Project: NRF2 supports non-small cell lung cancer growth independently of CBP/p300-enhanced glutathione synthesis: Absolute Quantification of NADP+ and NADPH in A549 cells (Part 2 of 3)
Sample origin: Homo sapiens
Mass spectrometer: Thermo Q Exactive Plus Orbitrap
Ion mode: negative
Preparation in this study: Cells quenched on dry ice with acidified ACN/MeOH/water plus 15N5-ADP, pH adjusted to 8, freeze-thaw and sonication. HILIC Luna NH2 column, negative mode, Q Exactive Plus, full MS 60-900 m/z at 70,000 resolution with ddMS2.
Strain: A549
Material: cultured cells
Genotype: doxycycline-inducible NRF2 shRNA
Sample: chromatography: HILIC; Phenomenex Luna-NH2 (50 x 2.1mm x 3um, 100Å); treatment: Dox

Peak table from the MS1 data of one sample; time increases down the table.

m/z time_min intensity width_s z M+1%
155.947 7.42 1.6e6 11 - -
132.982 7.42 4.4e5 7 - -
172.966 7.42 8.1e4 28 - -
127.002 7.43 1.8e6 6 - -
175.043 7.43 1.2e6 5 - -
173.958 7.43 1.2e6 46 - -
94.981 7.43 1.2e6 1 - -
61.989 7.43 1.1e6 19 - -
330.947 7.43 7.4e4 324 - -
175.043 7.46 1.0e6 2 - -
61.021 7.46 7.2e4 2 - -
156.944 7.46 9.9e5 2 - -
155.002 7.46 3.9e5 2 - -
99.007 7.47 2.2e5 3 - -
94.981 7.47 1.1e6 4 - -
76.970 7.47 3.1e5 4 - -
132.982 7.48 4.2e5 1 - -
154.954 7.48 1.0e5 35 - -
127.002 7.50 1.7e6 3 - -
156.944 7.50 1.1e6 6 - -
73.030 7.51 3.8e5 2 - -
76.970 7.51 2.9e5 4 - -
60.017 7.52 1.9e6 4 - -
175.043 7.52 1.1e6 2 - -
116.929 7.52 2.2e5 46 - -
172.951 7.52 8.5e4 27 - -
172.952 7.54 8.6e4 4 - -
127.002 7.55 1.7e6 3 - -
94.981 7.56 1.1e6 2 - -
175.043 7.56 1.1e6 3 - -
132.982 7.56 4.3e5 7 - -
154.942 7.58 1.2e5 11 - -
141.012 7.59 2.8e5 9 - -
175.043 7.61 1.1e6 4 - -
132.982 7.61 4.1e5 2 1 3
83.025 7.62 1.9e5 3 1 5
127.002 7.62 1.7e6 4 - -
94.981 7.63 1.1e6 5 - -
155.947 7.66 1.6e6 11 - -
76.970 7.66 3.2e5 6 - -
141.012 7.66 2.6e5 10 - -
175.043 7.67 1.1e6 8 - -
94.981 7.67 1.1e6 1 - -
172.966 7.67 7.6e4 22 - -
127.002 7.68 1.8e6 7 - -
132.982 7.68 4.6e5 11 - -
142.021 7.71 1.5e6 10 - -
94.981 7.71 1.1e6 4 - -
141.012 7.71 2.8e5 8 - -
60.017 7.72 1.7e6 3 - -
73.030 7.72 4.0e5 4 - -
60.017 7.73 1.7e6 1 1 2
141.026 7.73 9.3e4 8 - -
155.947 7.74 1.7e6 5 - -
156.944 7.74 1.2e6 12 - -
172.951 7.74 8.5e4 9 - -
365.054 7.77 2.0e5 380 - -
61.021 7.77 6.6e4 10 - -
61.989 7.78 9.3e5 3 - -
60.017 7.79 1.8e6 4 - -
94.981 7.79 1.1e6 2 - -
99.007 7.79 2.1e5 16 - -
76.970 7.80 3.1e5 4 - -
175.043 7.81 1.1e6 3 - -
94.981 7.81 1.1e6 2 - -
73.030 7.81 4.0e5 5 - -
83.025 7.81 2.0e5 11 - -
99.007 7.83 1.8e5 3 - -
60.017 7.84 2.0e6 3 1 3
175.043 7.84 1.1e6 4 - -
172.951 7.84 8.0e4 5 - -
142.020 7.86 1.6e6 3 - -
76.970 7.86 3.1e5 5 - -
141.012 7.86 2.7e5 10 - -
142.021 7.87 1.5e6 3 - -
132.982 7.87 4.3e5 4 - -
127.002 7.88 1.7e6 4 - -
156.944 7.88 9.9e5 4 - -
90.972 7.88 7.0e4 111 - -
94.981 7.88 1.1e6 6 - -
60.017 7.90 1.9e6 6 - -
172.951 7.90 7.6e4 5 - -
155.947 7.92 1.6e6 4 - -
156.944 7.92 1.0e6 3 - -
132.982 7.92 4.4e5 2 - -
61.021 7.92 7.4e4 11 - -
82.954 7.92 2.0e5 20 - -
116.929 7.93 1.9e5 27 - -
73.030 7.94 4.0e5 2 - -
60.017 7.94 1.8e6 1 - -
173.958 7.94 1.1e6 4 - -
172.951 7.94 8.9e4 8 - -
175.043 7.95 1.1e6 5 - -
61.989 7.95 9.9e5 15 - -
73.030 7.95 4.1e5 4 - -
142.021 7.96 1.6e6 5 - -
76.970 7.96 2.8e5 2 - -
172.966 7.96 7.7e4 8 - -
60.017 7.96 1.9e6 2 - -
99.007 7.97 1.9e5 1 - -
60.017 7.97 2.0e6 2 1 3
175.043 7.97 1.1e6 2 - -
121.030 7.97 1.6e5 130 - -
60.017 7.99 1.9e6 1 1 3
155.947 7.99 1.6e6 9 - -
156.944 7.99 1.0e6 3 - -
76.970 7.99 2.9e5 3 - -
173.958 8.00 1.1e6 4 - -
141.012 8.00 2.8e5 7 - -
172.951 8.00 9.4e4 6 - -
99.007 8.00 2.1e5 4 - -
96.970 8.00 1.1e5 81 - -
127.002 8.02 1.8e6 21 - -
132.982 8.02 4.3e5 6 - -
73.030 8.02 3.7e5 2 - -
172.952 8.02 8.7e4 4 - -
60.017 8.03 1.6e6 1 - -
94.981 8.04 1.1e6 5 - -
132.982 8.04 4.3e5 3 1 3
61.989 8.05 1.0e6 8 - -
76.970 8.05 3.0e5 3 - -
60.017 8.05 1.9e6 2 1 3
154.942 8.08 1.2e5 9 - -
68.996 8.08 1.2e5 73 - -
60.017 8.08 1.6e6 1 - -
136.937 8.08 1.3e5 100 - -
132.982 8.09 4.4e5 2 - -
173.958 8.10 1.1e6 6 - -
94.981 8.11 1.1e6 5 - -
83.025 8.12 2.0e5 2 - -
155.002 8.13 3.7e5 3 - -
82.954 8.13 1.7e5 2 - -
172.951 8.13 8.4e4 12 - -
76.970 8.14 2.8e5 1 - -
99.007 8.14 1.9e5 4 - -
60.017 8.15 1.8e6 6 - -
73.030 8.16 4.1e5 3 - -
155.002 8.16 3.8e5 6 - -
76.970 8.16 3.0e5 3 - -
83.025 8.20 2.0e5 10 - -
61.021 8.20 7.7e4 11 - -
141.026 8.20 9.3e4 8 - -
142.021 8.21 1.6e6 7 - -
132.982 8.21 4.5e5 3 - -
76.970 8.21 2.7e5 1 - -
94.981 8.21 1.1e6 4 - -
73.030 8.22 3.6e5 3 - -
76.970 8.22 3.0e5 3 - -
60.017 8.23 1.9e6 3 - -
175.043 8.26 1.1e6 4 - -
61.989 8.26 9.9e5 8 - -
99.007 8.26 2.2e5 19 - -
94.981 8.26 9.9e5 2 - -
172.951 8.26 8.1e4 8 - -
155.947 8.28 1.6e6 11 - -
60.017 8.29 1.9e6 3 1 4
141.012 8.29 2.6e5 5 1 7
76.970 8.30 2.9e5 4 - -
82.954 8.30 1.7e5 6 - -
94.981 8.30 1.2e6 4 - -
60.017 8.32 1.9e6 3 - -
132.982 8.32 4.5e5 9 1 3
155.947 8.33 1.6e6 5 - -
175.043 8.34 1.1e6 4 - -
83.025 8.34 2.0e5 6 - -
60.017 8.34 1.9e6 1 1 3
127.002 8.34 1.7e6 4 - -
156.944 8.34 1.1e6 22 - -
73.030 8.34 3.8e5 3 - -
116.929 8.34 1.7e5 4 - -
173.958 8.35 1.1e6 20 - -
172.951 8.35 8.8e4 14 - -
175.043 8.39 1.1e6 1 - -
73.030 8.40 4.0e5 9 - -
60.017 8.41 1.9e6 2 1 3
76.970 8.41 2.9e5 4 - -
127.002 8.42 1.7e6 6 - -
154.942 8.43 1.3e5 14 - -
155.947 8.43 1.5e6 3 - -
156.944 8.46 1.1e6 7 - -
132.982 8.46 4.5e5 8 - -
456.996 8.46 3.5e5 379 - -
60.017 8.46 1.9e6 5 - -
175.043 8.46 1.1e6 9 - -
116.929 8.46 1.9e5 16 - -
172.951 8.46 9.0e4 11 - -
76.970 8.48 2.9e5 3 - -
60.017 8.50 1.9e6 3 - -
73.030 8.50 4.2e5 2 - -
142.021 8.54 1.6e6 8 - -
155.947 8.55 1.6e6 3 - -
76.970 8.55 3.3e5 4 - -
60.017 8.55 1.9e6 3 1 4
94.981 8.55 1.1e6 11 - -
82.954 8.58 1.9e5 15 - -
94.981 8.59 1.1e6 2 - -
60.017 8.59 1.6e6 1 - -
61.018 8.60 2.0e6 2 - -
127.002 8.60 1.7e6 4 - -
155.947 8.60 1.5e6 5 - -
